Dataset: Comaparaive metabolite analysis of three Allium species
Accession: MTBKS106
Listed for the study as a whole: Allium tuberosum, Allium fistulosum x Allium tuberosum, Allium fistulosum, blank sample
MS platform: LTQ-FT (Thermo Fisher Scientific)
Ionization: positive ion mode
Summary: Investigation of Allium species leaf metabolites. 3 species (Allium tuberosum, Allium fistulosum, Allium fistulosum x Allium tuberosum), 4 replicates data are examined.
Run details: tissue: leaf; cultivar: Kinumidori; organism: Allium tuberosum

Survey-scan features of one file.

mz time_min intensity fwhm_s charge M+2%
235.181 24.65 2.5e5 7 - -
235.181 24.71 3.0e5 31 - -
463.254 24.71 1.9e5 9 1 -
599.227 24.71 1.2e5 7 - -
454.114 24.81 1.8e5 9 - -
235.181 24.93 2.7e5 15 - -
559.185 24.93 1.5e5 8 - -
380.033 24.93 1.4e5 13 - -
505.265 24.93 1.2e5 8 - -
563.140 25.05 4.7e5 15 1 3
625.344 25.21 1.2e5 11 - -
235.181 25.37 2.5e5 7 - -
235.181 25.43 3.1e5 7 - -
1069.799 25.46 3.8e5 11 3 -
609.272 25.49 1.4e5 7 - -
369.013 25.58 1.6e5 13 - -
235.181 25.61 2.8e5 11 - -
807.346 25.70 1.2e5 9 - -
951.389 25.79 3.5e5 9 1 14
235.181 25.88 3.5e5 25 - -
442.280 25.88 1.8e5 8 1 -
369.013 25.88 1.5e5 10 - -
418.280 25.93 1.2e5 7 - -
563.140 25.99 1.7e5 17 1 -
235.181 26.03 3.4e5 15 - -
807.346 26.19 2.4e5 10 1 -
241.075 26.19 1.2e5 8 - -
471.186 26.28 3.6e5 9 1 -
488.213 26.28 1.6e5 9 1 -
241.074 26.28 1.2e5 108 - -
525.106 26.28 1.2e5 9 - -
437.238 26.31 1.6e5 11 1 -
463.254 26.34 1.6e5 11 - -
235.181 26.44 3.6e5 26 - -
508.091 26.47 1.9e5 10 1 -
430.171 26.47 1.3e5 10 1 -
235.181 26.52 3.7e5 13 - -
807.346 26.55 1.7e6 9 1 12
861.265 26.55 1.5e5 8 1 -
235.181 26.63 3.2e5 19 - -
437.238 26.69 2.1e5 11 1 -
241.074 26.75 1.3e5 26 - -
235.180 27.02 3.2e5 17 - -
241.074 27.09 1.4e5 15 1 -
235.181 27.15 3.3e5 17 1 -
235.181 27.30 3.2e5 13 1 -
356.189 27.30 1.3e5 7 - -
241.075 27.48 1.4e5 7 1 -
235.180 27.54 3.7e5 9 - -
241.074 27.58 1.6e5 28 - -
235.181 27.61 3.4e5 11 - -
241.075 27.64 1.4e5 8 - -
1103.606 27.70 1.7e5 20 - -
1103.105 27.73 2.7e5 19 1 -
1102.854 27.73 2.3e5 17 2 -
235.181 27.80 3.2e5 11 - -
380.032 27.92 1.9e5 308 - -
789.334 27.94 5.3e5 8 1 8
235.180 27.94 3.4e5 12 - -
241.074 28.03 1.8e5 22 - -
235.180 28.19 3.3e5 22 - -
235.181 28.35 3.2e5 7 - -
487.217 28.60 6.1e5 9 1 -
235.180 28.60 3.4e5 43 - -
241.075 28.84 1.5e5 7 - -
241.075 28.96 1.7e5 7 - -
235.181 28.99 3.3e5 7 - -
241.074 29.03 1.9e5 61 - -
589.322 29.09 1.9e5 11 1 -
241.075 29.30 1.7e5 9 - -
235.180 29.36 3.3e5 23 - -
241.074 29.48 2.0e5 26 1 17
457.115 29.56 1.3e5 10 - -
325.041 29.73 5.1e5 7 1 -
757.384 29.79 1.2e6 9 1 7
784.344 29.79 6.5e5 7 2 -
811.304 29.79 6.2e5 11 1 -
474.142 29.79 6.2e5 12 1 -
595.250 29.79 5.1e5 9 2 -
1189.491 29.79 2.6e5 9 1 -
973.438 29.79 2.6e5 7 2 -
774.411 29.79 2.3e5 9 1 -
1135.572 29.79 2.3e5 7 - -
447.182 29.79 2.2e5 11 2 -
1163.034 29.79 2.0e5 7 - -
627.249 29.79 1.2e5 11 - -
163.025 29.82 1.6e6 14 1 6
325.042 29.82 8.9e5 7 1 27
204.051 29.82 6.8e5 14 1 15
235.180 29.82 3.4e5 36 1 -
163.025 29.82 2.6e5 14 1 38
204.052 29.82 1.2e5 14 - -
163.023 29.85 1.3e5 16 1 75
235.180 30.11 2.8e5 13 - -
163.025 30.11 2.4e5 7 - -
235.180 30.31 3.1e5 12 1 -
163.025 30.42 1.7e5 15 - -
241.074 30.45 2.0e5 20 1 -
235.181 30.65 3.1e5 7 - -
241.075 30.68 1.9e5 7 - -
